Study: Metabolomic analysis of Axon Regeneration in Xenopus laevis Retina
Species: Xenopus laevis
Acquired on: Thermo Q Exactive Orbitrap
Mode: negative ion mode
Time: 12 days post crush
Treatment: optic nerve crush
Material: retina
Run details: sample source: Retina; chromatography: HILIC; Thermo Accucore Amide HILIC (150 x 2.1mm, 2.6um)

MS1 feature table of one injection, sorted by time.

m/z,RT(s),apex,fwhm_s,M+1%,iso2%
298.943,38,2.9e4,12,-,-
148.952,38,7.1e3,4,-,-
82.971,39,5.4e4,9,-,-
180.972,39,3.9e4,12,-,-
107.993,39,2.4e4,10,-,-
248.961,39,2.4e4,12,-,-
128.959,39,2.4e4,12,-,-
189.931,39,2.2e4,13,-,-
132.864,39,1.8e4,9,-,-
316.948,39,1.2e4,9,-,-
129.975,39,1.2e4,13,-,-
196.946,39,7.7e3,12,-,-
264.935,39,6.5e3,12,-,-
170.943,39,5.1e3,12,-,-
132.872,39,4.4e3,14,-,-
162.902,39,3.5e3,8,-,-
220.100,39,2.7e3,8,-,-
159.868,40,6.1e4,4,-,-
244.807,40,5.7e4,35,-,-
164.004,40,4.3e4,5,-,-
194.988,40,2.3e4,4,-,-
138.005,40,2.2e4,14,-,-
258.985,40,1.9e4,10,-,-
135.970,40,1.8e4,12,-,-
248.802,40,1.7e4,15,-,-
260.141,40,1.3e4,12,-,-
100.904,40,1.1e4,15,-,-
146.907,40,1.1e4,15,-,-
181.860,40,8.1e3,7,-,-
433.236,40,5.6e3,6,-,-
337.081,40,4.1e3,6,-,-
132.870,41,1.4e4,14,-,-
121.912,41,1.2e4,16,-,-
132.870,41,7.0e3,10,-,-
438.244,41,6.5e3,5,-,-
432.097,41,5.8e3,5,-,-
368.084,41,4.4e3,7,-,-
198.808,43,1.9e4,6,-,-
293.179,43,3.6e3,5,-,-
172.094,43,2.9e3,16,-,-
265.148,44,2.6e4,30,15,-
187.041,45,5.3e4,5,8,-
148.006,45,3.5e4,25,-,-
325.184,45,3.2e4,7,22,-
311.169,45,2.2e4,6,16,-
186.045,45,1.4e4,4,-,-
339.200,45,8.6e3,7,21,-
122.975,45,5.8e3,4,-,-
224.971,45,5.2e3,4,-,-
164.004,46,3.0e4,4,-,-
297.153,46,8.4e3,6,16,-
182.996,46,5.8e3,5,-,-
316.739,47,3.1e4,3,-,-
289.744,47,2.3e4,4,-,-
187.861,47,2.1e4,7,-,-
318.737,47,1.3e4,4,-,-
196.811,48,3.0e4,9,-,-
287.747,48,2.0e4,4,-,-
126.904,48,1.2e4,4,-,-
139.001,49,6.2e4,14,-,-
138.005,49,1.4e4,21,-,-
271.136,49,4.1e3,7,-,-
138.859,50,5.7e4,6,-,-
230.766,50,4.0e4,9,-,-
166.832,50,3.3e4,5,-,-
234.761,50,3.0e4,9,-,-
146.938,50,2.3e4,5,-,-
255.771,50,2.3e4,5,-,-
253.773,50,2.2e4,5,-,-
191.855,50,1.7e4,5,-,-
197.802,50,1.5e4,8,-,-
197.813,50,1.4e4,3,-,-
257.768,50,1.2e4,5,-,-
214.880,50,1.0e4,5,-,-
236.759,50,9.3e3,10,-,-
336.859,50,7.0e3,5,-,-
197.801,50,5.9e3,14,-,-
87.002,50,5.2e3,21,-,-
267.813,50,5.1e3,5,-,-
215.073,50,4.8e3,16,-,-
204.791,50,4.7e3,13,-,-
269.811,50,4.6e3,7,-,-
216.877,50,4.5e3,3,-,-
201.821,50,3.9e3,5,-,-
238.858,50,3.6e3,4,-,-
80.974,51,3.7e4,5,-,-
232.764,51,3.7e4,9,-,-
226.978,51,2.7e4,10,-,-
137.008,51,1.6e4,6,-,-
182.874,51,5.0e3,10,-,-
259.766,51,2.8e3,4,-,-
179.841,52,4.2e3,5,-,-
498.784,52,2.9e3,15,-,-
197.812,53,1.3e4,18,-,-
159.867,54,7.6e3,4,-,-
172.867,55,5.0e4,15,-,-
180.899,55,2.9e4,5,-,-
188.933,55,5.6e3,16,-,-
162.833,55,2.8e3,12,-,-
196.811,56,5.0e4,4,-,-
247.810,56,1.9e4,22,-,-
183.848,56,9.8e3,6,-,-
249.808,56,8.5e3,6,-,-
174.864,56,7.9e3,9,-,-
195.804,56,5.6e3,25,-,-
206.789,56,4.3e3,23,-,-
167.836,56,3.5e3,8,-,-
87.723,56,2.8e3,6,-,-
105.959,57,7.7e3,10,-,-
68.994,58,2.6e4,6,-,-
488.075,58,7.8e3,12,-,-
199.809,58,7.0e3,12,-,-
195.818,58,3.5e3,4,-,-
168.835,58,2.9e3,27,-,-
166.832,59,3.6e4,6,-,-
203.799,59,2.7e4,25,-,-
180.899,59,2.2e4,3,-,-
228.798,59,1.8e4,12,-,-
241.758,59,1.5e4,55,-,-
243.755,59,1.1e4,54,-,-
490.072,59,6.0e3,21,-,-
168.875,59,5.5e3,15,-,-
324.700,59,5.4e3,25,-,-
206.840,59,3.2e3,13,-,-
221.800,60,5.9e4,5,-,-
322.702,60,4.9e3,26,-,-
82.971,61,4.4e4,4,-,-
102.956,61,1.6e4,6,-,-
107.993,61,1.5e4,6,-,-
68.994,63,3.8e4,5,-,-
226.978,65,4.3e4,7,-,-
191.000,65,3.4e4,12,-,-
316.739,65,1.8e4,18,-,-
318.737,65,7.1e3,16,-,-
245.752,65,3.2e3,38,-,-
195.837,65,3.2e3,17,-,-
197.835,65,3.1e3,49,-,-
161.842,66,4.3e4,29,-,-
186.001,66,4.2e4,4,-,-
128.959,66,3.0e4,4,-,-
137.008,66,2.7e4,4,-,-
129.975,66,2.1e4,4,-,-
128.877,66,1.1e4,10,-,-
136.909,66,9.3e3,4,-,-
102.956,66,9.0e3,4,-,-
169.873,66,7.9e3,14,-,-
179.841,66,4.8e3,14,-,-
270.751,67,2.7e3,26,-,-
159.869,68,3.9e4,9,-,-
211.018,68,3.3e3,40,-,-
166.832,69,5.2e4,10,-,-
164.004,69,4.3e4,9,7,-
148.006,69,3.7e4,21,-,-
182.896,69,1.5e4,17,-,-
105.959,69,1.5e4,7,-,-
142.896,69,1.4e4,15,-,-
231.932,69,1.4e4,10,-,-
187.041,69,1.3e4,6,-,-
192.928,69,1.1e4,15,-,-
161.849,69,8.1e3,14,-,-
159.844,69,7.0e3,29,-,-
197.963,69,6.0e3,4,-,-
257.919,69,5.9e3,10,-,-
172.941,69,4.2e3,20,-,-
252.778,69,3.6e3,22,-,-
326.698,69,3.3e3,32,-,-
233.890,69,3.2e3,19,-,-
342.120,69,2.9e3,23,-,-
257.819,70,3.5e4,17,-,-
102.956,70,1.5e4,6,-,-
195.815,70,1.2e4,16,-,-
199.799,70,8.5e3,15,-,-
177.844,70,8.0e3,19,-,-
125.872,70,4.6e3,13,-,-
216.822,70,4.5e3,17,-,-
298.741,70,3.4e3,20,-,-
287.002,70,3.0e3,19,-,-
162.841,71,1.4e4,7,-,-
180.899,72,6.3e4,6,-,-
159.869,72,5.8e4,8,-,-
137.008,72,4.4e4,4,-,-
146.938,72,3.7e4,6,-,-
189.931,72,3.7e4,6,-,-
129.975,72,3.4e4,5,-,-
258.916,72,2.8e4,6,-,-
316.948,72,2.5e4,6,-,-
183.848,72,2.4e4,16,-,-
126.880,72,2.2e4,10,-,-
135.970,72,2.1e4,14,-,-
185.845,72,1.7e4,10,-,-
107.993,72,1.6e4,4,-,-
259.816,72,1.6e4,16,-,-
126.904,72,1.5e4,20,-,-
196.947,72,1.5e4,5,-,-
238.858,72,1.3e4,16,-,-
384.936,72,1.3e4,6,-,-
179.902,72,1.2e4,10,-,-
336.859,72,1.1e4,9,-,-
203.844,72,1.1e4,17,-,-
238.932,72,1.1e4,9,-,-
188.933,72,1.1e4,14,-,-
240.855,72,1.0e4,16,-,-
326.830,72,9.1e3,14,-,-
145.941,72,8.3e3,13,-,-
332.922,72,7.1e3,9,-,-
452.923,72,6.7e3,13,-,-
326.904,72,6.7e3,12,-,-
335.862,72,6.2e3,5,-,-
112.997,72,5.5e3,9,-,-
181.899,72,5.4e3,10,-,-
187.005,72,5.3e3,15,-,-
148.952,72,4.9e3,19,-,-
118.930,72,4.8e3,14,-,-
158.978,72,4.7e3,12,-,-
316.875,72,4.7e3,15,-,-
374.907,72,4.6e3,10,-,-
138.906,72,4.6e3,15,-,-
306.919,72,3.9e3,15,-,-
112.971,72,3.8e3,23,-,-
208.786,72,3.7e3,7,-,-
265.750,72,3.7e3,19,-,-
135.912,72,3.6e3,14,-,-
267.953,72,3.4e3,20,-,-
87.718,72,3.4e3,15,-,-
253.827,72,3.4e3,14,-,-
208.986,72,3.2e3,10,-,-
165.843,72,3.2e3,18,-,-
400.910,72,3.2e3,15,-,-
265.851,72,3.2e3,13,-,-
332.091,72,3.1e3,12,-,-
181.976,72,3.1e3,12,-,-
306.773,72,3.1e3,9,-,-
162.902,72,2.9e3,13,-,-
112.990,72,2.9e3,13,-,-
139.006,72,2.8e3,12,-,-
170.871,73,1.5e4,6,-,-
209.833,75,4.9e4,26,-,-
197.803,75,2.7e4,35,-,-
195.806,75,1.7e4,36,-,-
163.846,75,7.6e3,5,-,-
89.023,75,3.8e3,10,-,-
208.837,75,3.7e3,13,-,-
266.151,75,3.6e3,9,-,-
296.744,75,3.3e3,20,-,-
213.937,75,3.3e3,6,-,-
198.040,75,3.2e3,14,-,-
529.643,75,3.2e3,12,-,-
325.833,75,3.0e3,14,-,-
192.932,75,2.9e3,10,-,-
255.822,76,3.7e4,17,-,-
248.960,76,3.6e4,5,-,-
137.008,76,3.2e4,6,-,-
138.005,76,1.6e4,8,-,-
316.948,76,1.5e4,6,-,-
82.953,76,1.2e4,13,-,-
170.943,76,1.1e4,12,-,-
248.887,76,8.5e3,6,-,-
196.946,76,7.6e3,5,-,-
264.935,76,7.4e3,6,-,-
104.953,76,6.1e3,8,-,-
211.830,76,4.8e3,10,-,-
115.003,76,4.3e3,12,-,-
160.994,76,3.2e3,22,-,-
291.741,76,3.0e3,9,-,-
191.000,77,3.6e4,18,-,-
105.959,77,1.6e4,12,-,-
130.957,77,3.3e3,14,-,-
520.910,77,2.8e3,31,-,-
226.978,78,6.3e4,4,-,-
164.004,78,5.0e4,14,-,-
185.865,78,4.6e4,12,-,-
315.734,78,1.8e4,26,-,-
313.736,78,1.6e4,26,-,-
186.897,78,1.5e4,4,-,-
190.004,78,1.1e4,46,-,-
317.732,78,6.8e3,24,-,-
286.072,78,5.4e3,10,-,-
156.872,78,4.7e3,7,-,-
423.223,78,4.4e3,17,-,-
315.116,78,4.3e3,4,-,-
498.280,78,4.2e3,24,-,-
122.893,79,6.1e3,7,-,-
189.864,79,4.1e3,9,-,-
197.816,79,3.8e3,15,-,-
194.988,81,1.5e4,14,-,-
123.901,82,2.1e4,19,-,-
197.813,82,2.0e4,7,-,-
144.991,82,1.5e4,12,-,-
173.084,82,7.4e3,10,-,-
301.100,82,4.1e3,46,-,-
250.800,82,4.0e3,8,-,-
269.811,82,3.6e3,7,-,-
309.102,83,6.3e3,13,-,-
156.056,83,3.3e3,12,-,-
155.877,83,2.8e3,9,-,-
186.897,87,4.7e4,7,-,-
142.896,87,2.2e4,7,-,-
144.991,87,1.7e4,5,-,-
110.975,87,1.0e4,6,-,-
179.841,87,6.8e3,7,-,-
236.081,87,6.1e3,21,-,-
209.949,87,5.6e3,14,-,-
332.123,87,5.4e3,17,-,-
438.243,87,4.6e3,9,-,-
153.899,87,4.5e3,18,-,-
87.720,87,3.7e3,12,-,-
172.941,87,3.3e3,6,-,-
110.933,87,3.3e3,18,-,-
217.874,87,3.1e3,14,-,-
529.643,87,2.7e3,10,-,-
218.817,88,6.4e4,7,4,101
138.859,88,6.0e4,20,-,-
159.869,88,5.8e4,7,-,-
146.965,88,5.6e4,4,-,-
137.008,88,5.6e4,4,-,-
129.975,88,5.4e4,3,-,-
245.895,88,5.0e4,5,-,-
248.961,88,4.5e4,5,-,-
164.004,88,4.0e4,17,-,-
180.899,88,3.7e4,4,-,-
207.918,88,3.7e4,4,-,-
159.878,88,3.6e4,5,-,-
249.849,88,3.4e4,7,-,-
215.880,88,3.3e4,6,-,-
239.904,88,3.2e4,5,-,-
123.901,88,3.1e4,4,-,-
189.931,88,3.1e4,4,-,-
128.959,88,3.1e4,4,-,-
255.822,88,3.0e4,6,-,-
257.819,88,3.0e4,5,-,-
224.909,88,2.9e4,4,-,-
82.971,88,2.9e4,4,-,-
300.097,88,2.8e4,18,-,-
146.938,88,2.7e4,4,-,-
141.867,88,2.7e4,5,-,-
161.875,88,2.6e4,5,-,-
251.846,88,2.4e4,7,-,-
240.902,88,2.3e4,5,-,-
119.946,88,2.3e4,4,-,-
314.112,88,2.1e4,9,-,-
143.864,88,1.9e4,5,-,-
138.005,88,1.7e4,10,-,-
168.886,88,1.7e4,6,-,-
255.771,88,1.7e4,20,-,-
213.883,88,1.6e4,5,-,-
253.773,88,1.5e4,17,-,-
188.894,88,1.5e4,5,-,-
210.867,88,1.4e4,5,-,-
277.131,88,1.4e4,10,-,-
182.896,88,1.4e4,4,-,-
122.893,88,1.3e4,4,-,-
265.877,88,1.3e4,5,-,-
210.884,88,1.2e4,6,-,-
173.084,88,1.2e4,6,-,-
220.834,88,1.1e4,20,-,-
258.916,88,1.1e4,4,-,-
159.886,88,1.1e4,6,-,-
196.946,88,1.1e4,7,-,-
263.115,88,1.0e4,6,-,-
275.824,88,1.0e4,4,-,-
249.099,88,9.8e3,6,-,-
292.896,88,9.7e3,5,-,-
257.768,88,9.4e3,4,-,-
213.916,88,9.2e3,6,-,-
264.935,88,8.4e3,6,-,-
186.864,88,8.4e3,5,-,-
126.880,88,8.3e3,4,-,-
175.981,88,8.2e3,6,-,-
170.943,88,7.9e3,8,-,-
215.877,88,7.7e3,12,-,-
237.886,88,7.7e3,7,-,-
176.836,88,7.6e3,5,-,-
188.933,88,7.6e3,5,-,-
179.902,88,7.5e3,17,-,-
329.131,88,7.0e3,21,-,-
161.849,88,6.9e3,6,-,-
121.943,88,6.9e3,8,-,-
206.921,88,6.5e3,4,-,-
229.791,88,6.5e3,17,-,-
247.892,88,6.3e3,10,-,-
215.868,88,6.1e3,7,-,-
232.858,88,5.9e3,8,-,-
124.983,88,5.8e3,13,-,-
242.896,88,5.4e3,9,-,-
170.883,88,5.3e3,7,-,-
178.833,88,5.3e3,7,-,-
228.821,88,5.3e3,18,-,-
157.862,88,5.1e3,10,-,-
452.923,88,5.0e3,16,-,-
225.897,88,4.8e3,9,-,-
188.857,88,4.8e3,7,-,-
276.868,88,4.6e3,8,-,-
145.949,88,4.5e3,17,-,-
225.827,88,4.3e3,4,-,-
161.884,88,4.1e3,4,-,-
165.018,88,3.9e3,15,-,-
209.919,88,3.9e3,9,-,-
267.874,88,3.9e3,6,-,-
231.810,88,3.7e3,10,-,-
789.472,88,3.7e3,8,-,-
